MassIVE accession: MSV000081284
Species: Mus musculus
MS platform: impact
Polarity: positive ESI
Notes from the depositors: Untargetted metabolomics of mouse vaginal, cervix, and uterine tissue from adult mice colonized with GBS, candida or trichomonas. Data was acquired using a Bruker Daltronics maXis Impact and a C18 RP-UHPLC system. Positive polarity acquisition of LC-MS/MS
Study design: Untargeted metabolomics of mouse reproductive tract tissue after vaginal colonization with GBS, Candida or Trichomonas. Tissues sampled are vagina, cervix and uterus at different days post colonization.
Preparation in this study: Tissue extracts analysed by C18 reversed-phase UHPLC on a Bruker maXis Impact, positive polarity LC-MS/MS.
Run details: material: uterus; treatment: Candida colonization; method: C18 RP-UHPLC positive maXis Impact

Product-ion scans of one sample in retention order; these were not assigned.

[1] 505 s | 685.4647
ms2 <- data.frame(Mz = c(685.4654, 317.2074, 335.2159, 683.4506, 391.2444, 184.0732, 311.2941, 373.2397, 333.2048, 297.2762, 283.2593, 682.4437, 682.6282, 374.2475, 318.2164, 389.2373, 683.6384, 327.2139),
  height = c(100, 6, 5, 5, 4, 4, 3, 3, 2, 2, 2, 2, 2, 1, 1, 1, 1, 1))

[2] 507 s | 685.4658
ms2 <- data.frame(Mz = c(685.4662, 311.2948, 391.2457, 683.4518, 335.2177, 184.0700, 317.2096, 682.4372, 297.2801, 682.6243, 373.2300, 545.3383, 318.2117, 319.2201, 336.2272, 392.2486),
  height = c(100, 4, 4, 4, 3, 3, 3, 2, 2, 2, 2, 1, 1, 1, 1, 1))

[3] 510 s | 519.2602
ms2 <- data.frame(Mz = c(519.2624, 517.3521, 184.0706, 516.3456),
  height = c(100, 6, 6, 5))

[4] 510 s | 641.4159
ms2 <- data.frame(Mz = c(639.3915, 283.2629, 311.2911, 638.3889, 140.0678, 184.0702),
  height = c(100, 17, 14, 10, 9, 9))

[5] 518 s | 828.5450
ms2 <- data.frame(Mz = c(184.0726, 828.5494, 769.4774, 645.4871, 146.9822, 646.4895, 770.4803, 649.5195, 773.5112, 185.0784, 86.0982, 623.4987, 826.5555, 650.5882, 774.5821, 624.5057),
  height = c(100, 22, 15, 15, 13, 7, 6, 4, 4, 4, 4, 4, 4, 3, 3, 2))

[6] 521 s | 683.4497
ms2 <- data.frame(Mz = c(683.4488, 311.2957, 297.2805, 389.2286, 317.2069, 184.0727, 373.2346, 319.2262, 333.2030, 293.2211, 680.4298, 335.2223, 117.0911, 681.4040, 337.2654, 375.2566),
  height = c(100, 7, 6, 5, 5, 5, 5, 3, 3, 3, 3, 2, 2, 2, 2, 2))

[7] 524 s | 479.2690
ms2 <- data.frame(Mz = c(479.2696, 479.3402),
  height = c(100, 3))

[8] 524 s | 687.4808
ms2 <- data.frame(Mz = c(687.4807, 684.4533, 685.4573, 184.0757, 319.2219, 333.2015, 683.4503, 389.2308, 375.2446, 311.2867, 390.2314, 297.2854),
  height = c(100, 34, 21, 6, 4, 3, 3, 3, 2, 2, 2, 2))

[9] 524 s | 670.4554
ms2 <- data.frame(Mz = c(670.4579, 283.2626, 311.2920, 668.6170, 284.2644, 184.0712, 312.2959, 667.4484, 117.0918, 668.4449, 621.4261),
  height = c(100, 22, 18, 8, 4, 4, 3, 3, 2, 2, 2))

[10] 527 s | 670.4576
ms2 <- data.frame(Mz = c(670.4577, 283.2626, 311.2940, 668.6223, 312.2989, 284.2715, 184.0729, 667.4469, 668.4147, 622.0383, 313.1922),
  height = c(100, 35, 30, 19, 9, 7, 4, 3, 3, 3, 2))

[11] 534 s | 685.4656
ms2 <- data.frame(Mz = c(685.4658, 683.4491, 311.2944, 297.2758, 389.2299, 333.1973, 682.6364, 375.2505, 319.2281, 184.0728, 683.6401, 312.2954, 283.2646, 665.4618, 682.4667, 390.2514, 298.2817, 317.2090),
  height = c(100, 28, 17, 7, 6, 6, 6, 5, 5, 5, 4, 3, 3, 3, 2, 2, 2, 2))

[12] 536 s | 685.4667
ms2 <- data.frame(Mz = c(685.4653, 683.4481, 311.2935, 319.2212, 333.2025, 297.2789, 375.2513, 184.0729, 283.2614, 298.2808, 389.2229, 682.6296, 683.7740, 683.6432, 347.1770, 312.2977, 390.2292, 559.3535),
  height = c(100, 20, 6, 6, 5, 4, 4, 3, 3, 3, 3, 3, 2, 2, 2, 2, 2, 2))

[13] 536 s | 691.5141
ms2 <- data.frame(Mz = c(691.5124, 688.4871, 689.4937, 184.0722, 505.3507, 353.2281, 409.2558, 437.2173, 689.1183, 688.7839, 688.4056, 621.4261, 331.2123, 447.3006, 506.3470, 227.1257, 483.3666, 354.2312),
  height = c(100, 17, 16, 7, 5, 5, 3, 2, 2, 2, 2, 2, 2, 1, 1, 1, 1, 1))

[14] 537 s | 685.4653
ms2 <- data.frame(Mz = c(685.4637, 683.4491, 311.2944, 319.2225, 682.6308, 683.7770, 297.2792, 683.6375, 389.2257, 312.2958, 184.0712, 375.2531, 333.2009, 175.1337, 283.2621, 339.2901, 298.2855, 683.3568),
  height = c(100, 16, 8, 6, 4, 4, 4, 4, 3, 3, 3, 2, 2, 2, 2, 2, 2, 2))

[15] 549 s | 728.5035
ms2 <- data.frame(Mz = c(728.4985, 184.0726, 339.2880, 337.2742, 146.9807, 523.4711, 669.4462, 338.2783, 148.9966, 392.2932, 545.4539, 340.2954, 725.4669, 589.4809, 589.5505, 362.2748, 585.4918, 726.5215),
  height = c(100, 73, 17, 15, 13, 6, 6, 6, 5, 5, 4, 4, 4, 4, 3, 3, 3, 3))

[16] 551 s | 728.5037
ms2 <- data.frame(Mz = c(184.0723, 728.5015, 339.2893, 337.2725, 146.9810, 338.2755, 545.4536, 392.2958, 340.2933, 669.4445, 726.5234, 725.4651, 587.5406, 546.4654, 523.4681, 341.3060, 585.5285, 148.9956),
  height = c(100, 88, 19, 18, 16, 8, 5, 5, 4, 4, 4, 4, 4, 4, 3, 3, 3, 3))

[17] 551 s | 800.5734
ms2 <- data.frame(Mz = c(184.0727, 621.4852, 745.4779, 146.9820, 798.5605, 185.0757, 746.4810, 622.4875, 599.5030, 782.5671, 86.0980),
  height = c(100, 15, 12, 11, 7, 7, 4, 4, 4, 3, 2))

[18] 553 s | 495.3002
ms2 <- data.frame(Mz = c(495.3004, 226.9500, 492.5566, 363.2019, 90.9789, 184.0735),
  height = c(100, 1, 1, 1, 1, 1))

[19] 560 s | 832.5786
ms2 <- data.frame(Mz = c(184.0726, 146.9815, 832.5809, 830.5661, 649.5168, 647.5031, 773.5103, 771.4940, 774.5165, 650.5212, 648.5051, 772.4941, 651.5282, 86.0980, 341.3065, 627.5352, 775.5151, 207.9987),
  height = c(100, 100, 96, 72, 71, 58, 56, 49, 32, 30, 27, 26, 18, 17, 13, 13, 12, 11))

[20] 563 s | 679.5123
ms2 <- data.frame(Mz = c(679.5117, 677.4598, 184.0718, 311.2946, 421.2177, 297.2732, 489.3590, 505.3477, 676.4368, 423.2636, 312.3046, 422.2256, 211.0936, 195.0922, 654.7703, 490.3528, 467.3736, 262.2569),
  height = c(100, 74, 13, 8, 8, 7, 7, 5, 4, 4, 3, 3, 3, 3, 3, 2, 2, 2))

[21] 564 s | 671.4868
ms2 <- data.frame(Mz = c(671.4847, 669.1117, 669.4509, 668.7762, 311.2950, 283.2635, 184.0722, 668.6235, 669.6172, 669.7798, 284.2685, 312.2982, 507.4086, 226.9497, 335.2173, 467.3688, 227.1299, 283.2229),
  height = c(100, 65, 44, 43, 42, 38, 15, 14, 12, 11, 10, 8, 5, 5, 4, 4, 4, 4))

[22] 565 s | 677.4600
ms2 <- data.frame(Mz = c(677.4579, 184.0725, 674.5067, 674.4548, 311.2965, 675.4484, 673.7819, 156.1371, 674.1137, 367.2454, 675.4986, 142.1213, 297.2776, 505.3522, 654.1016, 313.2757, 200.1616, 211.0940),
  height = c(100, 79, 19, 19, 17, 15, 15, 12, 11, 9, 9, 8, 8, 8, 8, 8, 7, 7))

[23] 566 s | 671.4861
ms2 <- data.frame(Mz = c(671.4859, 283.2617, 669.1082, 669.4503, 311.2939, 668.7788, 668.6210, 184.0726, 669.6174, 335.2230, 669.7842, 200.1638, 284.2657, 312.2962, 668.4702, 156.1368, 333.2065, 311.2565),
  height = c(100, 37, 33, 28, 24, 22, 16, 7, 7, 7, 7, 6, 6, 5, 5, 4, 3, 3))

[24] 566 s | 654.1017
ms2 <- data.frame(Mz = c(654.1010, 283.2610, 311.2942, 226.9496, 184.0733),
  height = c(100, 15, 13, 13, 10))

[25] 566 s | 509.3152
ms2 <- data.frame(Mz = c(509.3154, 508.5783, 509.5828),
  height = c(100, 25, 7))

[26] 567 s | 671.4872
ms2 <- data.frame(Mz = c(671.4872, 669.4636, 283.2632, 311.2941, 668.7780, 669.1089, 335.2216, 184.0708, 669.6195, 668.6210, 284.2638, 669.7845, 668.4527, 391.2452, 312.3011, 333.1986, 336.2244),
  height = c(100, 19, 17, 14, 12, 10, 8, 7, 6, 5, 4, 4, 4, 3, 2, 2, 2))

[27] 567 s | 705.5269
ms2 <- data.frame(Mz = c(705.5293, 184.0727, 703.4725, 702.7994, 703.1324, 185.0740, 339.2849, 226.9485, 367.2473, 703.8091, 702.4557, 313.2744, 340.2947, 577.5205, 563.5422, 125.0005, 423.2721, 515.3712),
  height = c(100, 85, 28, 17, 15, 10, 8, 7, 6, 4, 4, 3, 3, 3, 3, 3, 2, 2))

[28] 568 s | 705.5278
ms2 <- data.frame(Mz = c(184.0724, 705.5264, 703.1331, 703.4673, 702.7943, 185.0780, 226.9503, 339.2875, 703.8018, 355.0712, 367.2449, 223.0638, 158.9644, 423.2732, 340.2982, 702.4923, 285.0091, 561.5253),
  height = c(100, 92, 32, 25, 19, 9, 8, 8, 6, 6, 5, 4, 3, 3, 3, 3, 2, 2))

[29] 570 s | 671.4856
ms2 <- data.frame(Mz = c(671.4866, 283.2641, 311.2940, 335.2176, 668.6142, 669.4557, 669.6279, 669.1101, 391.2395, 669.7767, 284.2649, 668.7759, 184.0715, 557.3861, 337.2781, 531.3785, 312.2994),
  height = c(100, 12, 10, 6, 5, 5, 4, 3, 3, 3, 2, 2, 2, 2, 1, 1, 1))

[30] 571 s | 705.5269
ms2 <- data.frame(Mz = c(184.0725, 705.5279, 703.1326, 703.4741, 702.8011, 703.8098, 185.0761, 226.9495, 577.5254, 339.2903, 367.2442, 702.4551, 702.5024, 355.0661, 265.2534, 702.5654, 423.2705, 125.0000),
  height = c(100, 72, 34, 17, 17, 12, 10, 6, 6, 5, 5, 4, 3, 3, 3, 2, 2, 2))

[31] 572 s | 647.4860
ms2 <- data.frame(Mz = c(647.4870, 645.4690, 644.4570, 335.2152, 644.7672, 391.2454, 644.3907, 645.3774, 625.4277, 644.1057, 226.9558, 625.0734),
  height = c(100, 20, 14, 9, 5, 4, 3, 3, 3, 3, 2, 2))

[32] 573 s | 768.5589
ms2 <- data.frame(Mz = c(184.0728, 627.5366, 707.4987, 628.5405, 766.5735, 146.9808, 341.3061, 709.5126, 766.5174, 766.8417, 708.5046, 561.5211, 766.1720, 86.0983, 710.5202, 361.2744, 629.5386, 203.1797),
  height = c(100, 63, 29, 24, 23, 20, 18, 13, 11, 10, 9, 9, 8, 8, 7, 6, 6, 5))

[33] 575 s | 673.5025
ms2 <- data.frame(Mz = c(673.5015, 671.4850, 670.4716, 335.2190, 184.0723, 670.5387, 391.2442, 592.4894, 629.3806, 283.2690, 669.4661, 592.4557, 390.2307, 311.2962, 671.3641),
  height = c(100, 50, 23, 9, 7, 6, 5, 4, 2, 2, 2, 2, 2, 2, 2))

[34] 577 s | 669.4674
ms2 <- data.frame(Mz = c(669.4688, 283.2632, 311.2919, 333.2050, 284.2697, 312.3004, 335.2141, 226.9506, 389.2286, 667.4521, 644.4393, 644.0931, 629.3622, 283.2195),
  height = c(100, 31, 25, 11, 8, 8, 5, 4, 4, 4, 4, 4, 3, 3))

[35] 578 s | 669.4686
ms2 <- data.frame(Mz = c(669.4706, 311.2939, 283.2622, 312.2970, 333.2063, 226.9485, 284.2663, 389.2272, 158.9606, 334.2036, 629.3734),
  height = c(100, 43, 39, 14, 10, 10, 9, 8, 5, 5, 4))

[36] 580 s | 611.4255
ms2 <- data.frame(Mz = c(611.4271, 255.2312, 283.2625, 284.2651, 256.2336, 227.1983, 311.2963, 200.9487, 283.2213, 608.4248, 609.4700),
  height = c(100, 58, 47, 12, 7, 6, 5, 4, 4, 4, 3))

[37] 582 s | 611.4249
ms2 <- data.frame(Mz = c(611.4255, 283.2630, 255.2310, 284.2631, 282.2797, 227.1989, 310.3126, 256.2349, 327.3360, 609.4201, 299.3024, 311.3015, 312.3013, 609.4874),
  height = c(100, 70, 69, 22, 8, 6, 6, 6, 5, 5, 5, 5, 4, 4))

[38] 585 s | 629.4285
ms2 <- data.frame(Mz = c(629.4227, 283.2629, 297.2809, 226.9514, 269.2433, 626.5635, 158.9650),
  height = c(100, 19, 9, 9, 9, 7, 7))

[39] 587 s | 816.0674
ms2 <- data.frame(Mz = c(184.0726, 816.0629, 629.5478, 207.9975, 185.0747, 146.9816, 812.5991, 759.4631, 813.5371, 630.5532, 812.5283, 628.5423, 86.0989, 627.5347, 637.4763, 813.6031, 124.9993, 341.3051),
  height = c(100, 75, 13, 12, 9, 9, 8, 7, 6, 6, 6, 5, 5, 4, 3, 3, 3, 3))

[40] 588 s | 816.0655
ms2 <- data.frame(Mz = c(184.0732, 816.0674, 207.9979, 629.5453, 814.5510, 812.6091, 146.9810, 813.5465, 185.0766, 812.5282, 759.5226, 753.5278, 628.5446, 95.0867, 759.4586, 341.3054, 627.5289, 755.4930),
  height = c(100, 78, 18, 16, 13, 9, 8, 8, 8, 5, 5, 4, 4, 3, 3, 3, 3, 3))

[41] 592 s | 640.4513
ms2 <- data.frame(Mz = c(640.4505, 283.2626, 638.7516, 293.2123, 313.2756, 309.2782, 311.2941, 333.2044, 638.6090, 389.2324, 216.9328, 605.4692),
  height = c(100, 13, 10, 7, 6, 4, 4, 4, 4, 4, 3, 3))

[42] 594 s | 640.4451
ms2 <- data.frame(Mz = c(640.4462, 283.2592, 638.7452, 293.2047),
  height = c(100, 7, 7, 5))

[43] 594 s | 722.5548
ms2 <- data.frame(Mz = c(722.5552, 184.0723, 578.5209, 579.5250, 719.4984, 720.4694, 226.9493, 148.9974, 216.9240, 599.5054, 158.9623, 577.5211),
  height = c(100, 8, 3, 2, 2, 1, 1, 1, 1, 1, 1, 1))

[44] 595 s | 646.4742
ms2 <- data.frame(Mz = c(646.4741, 333.2049, 389.2300, 643.4370, 334.2064, 644.0980, 313.2720, 643.7513, 390.2362, 335.2137),
  height = c(100, 28, 14, 6, 5, 4, 4, 4, 4, 3))

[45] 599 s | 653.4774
ms2 <- data.frame(Mz = c(653.4750, 317.2064, 373.2351, 311.2914, 318.2112, 226.9525, 297.2458, 337.2745, 650.1122, 243.9392, 650.5039, 283.2634, 651.0816, 216.9239, 651.4276, 651.4709),
  height = c(100, 15, 6, 4, 4, 3, 3, 3, 2, 2, 2, 2, 2, 2, 2, 2))

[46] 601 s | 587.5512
ms2 <- data.frame(Mz = c(587.5491, 585.3953, 585.7277, 158.9662, 585.4848, 226.9493, 585.4421, 216.9194),
  height = c(100, 10, 4, 3, 3, 3, 3, 3))

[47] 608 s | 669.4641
ms2 <- data.frame(Mz = c(669.4674, 283.2657, 311.2938, 226.9515, 158.9661, 312.2973, 90.9790, 284.2690, 389.2322),
  height = c(100, 31, 31, 24, 11, 10, 6, 5, 5))

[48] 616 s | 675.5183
ms2 <- data.frame(Mz = c(675.5198, 673.4906, 335.2188, 653.4466, 265.9672, 226.9491, 653.7787, 672.4974, 535.4020, 158.9657, 654.4526),
  height = c(100, 10, 9, 7, 6, 5, 5, 5, 3, 3, 3))

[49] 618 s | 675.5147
ms2 <- data.frame(Mz = c(675.5174, 673.5035, 335.2177, 184.0722, 200.9500, 391.2437, 672.4979, 158.9622, 653.7677, 265.9634, 673.1260),
  height = c(100, 53, 14, 11, 8, 8, 7, 6, 6, 5, 5))

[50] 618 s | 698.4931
ms2 <- data.frame(Mz = c(698.4901, 311.2930, 226.9508, 158.9643, 312.2964, 696.6530, 559.4916, 696.7906, 90.9768, 341.3105, 558.4892, 218.9229),
  height = c(100, 38, 14, 9, 8, 7, 6, 5, 5, 5, 5, 4))

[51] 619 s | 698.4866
ms2 <- data.frame(Mz = c(698.4894, 311.2940, 226.9515, 119.0854, 696.6511, 629.4740, 312.2973, 696.7997, 362.9239, 695.4844, 129.0540, 158.9634, 90.9790, 559.4905),
  height = c(100, 25, 15, 15, 10, 7, 6, 4, 4, 4, 3, 3, 3, 3))

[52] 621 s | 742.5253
ms2 <- data.frame(Mz = c(283.2627, 742.5253, 340.3214, 255.2310, 311.2926, 312.2917, 368.3521, 284.2643, 341.3214, 380.3133, 184.0743, 256.2341, 618.5429, 619.5506, 603.5321, 369.3584, 265.9617, 717.1469),
  height = c(100, 83, 40, 40, 37, 20, 20, 17, 11, 11, 10, 10, 8, 6, 5, 5, 5, 5))

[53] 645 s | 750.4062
ms2 <- data.frame(Mz = c(709.3802, 711.3809, 710.3835, 712.3823, 226.9520, 747.4990, 713.3806, 216.9230, 709.2642, 711.2678),
  height = c(100, 48, 41, 15, 6, 4, 3, 3, 3, 2))

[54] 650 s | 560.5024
ms2 <- data.frame(Mz = c(560.5025, 226.9495),
  height = c(100, 2))

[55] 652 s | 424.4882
ms2 <- data.frame(Mz = c(424.4892, 200.1992, 422.2293),
  height = c(100, 6, 4))

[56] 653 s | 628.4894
ms2 <- data.frame(Mz = c(560.5021, 561.5074, 283.2622, 226.9515, 158.9624, 269.2474, 562.5065, 297.2739, 284.2725, 255.2312, 626.5716, 218.9184, 560.3941, 561.4283),
  height = c(100, 44, 9, 6, 6, 5, 5, 4, 4, 3, 3, 3, 3, 3))

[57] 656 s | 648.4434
ms2 <- data.frame(Mz = c(648.4460, 226.9505, 158.9640, 90.9780, 265.9604, 561.4952, 243.9429),
  height = c(100, 8, 8, 3, 3, 3, 3))

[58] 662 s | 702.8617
ms2 <- data.frame(Mz = c(226.9507, 158.9645, 362.9246, 265.9631, 227.9527, 197.9743, 90.9793, 430.9152, 294.9331),
  height = c(100, 28, 14, 7, 7, 4, 4, 3, 3))

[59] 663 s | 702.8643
ms2 <- data.frame(Mz = c(226.9509, 158.9647, 362.9277, 294.9404, 430.9104, 129.9882, 265.9593, 700.4762, 639.4938, 197.9758, 227.9550, 90.9766),
  height = c(100, 25, 18, 8, 8, 7, 6, 5, 5, 4, 4, 3))

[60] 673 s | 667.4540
ms2 <- data.frame(Mz = c(667.4557, 226.9512, 158.9634, 311.2945, 90.9785, 283.2638, 129.9886, 362.9231),
  height = c(100, 64, 46, 30, 24, 15, 8, 5))
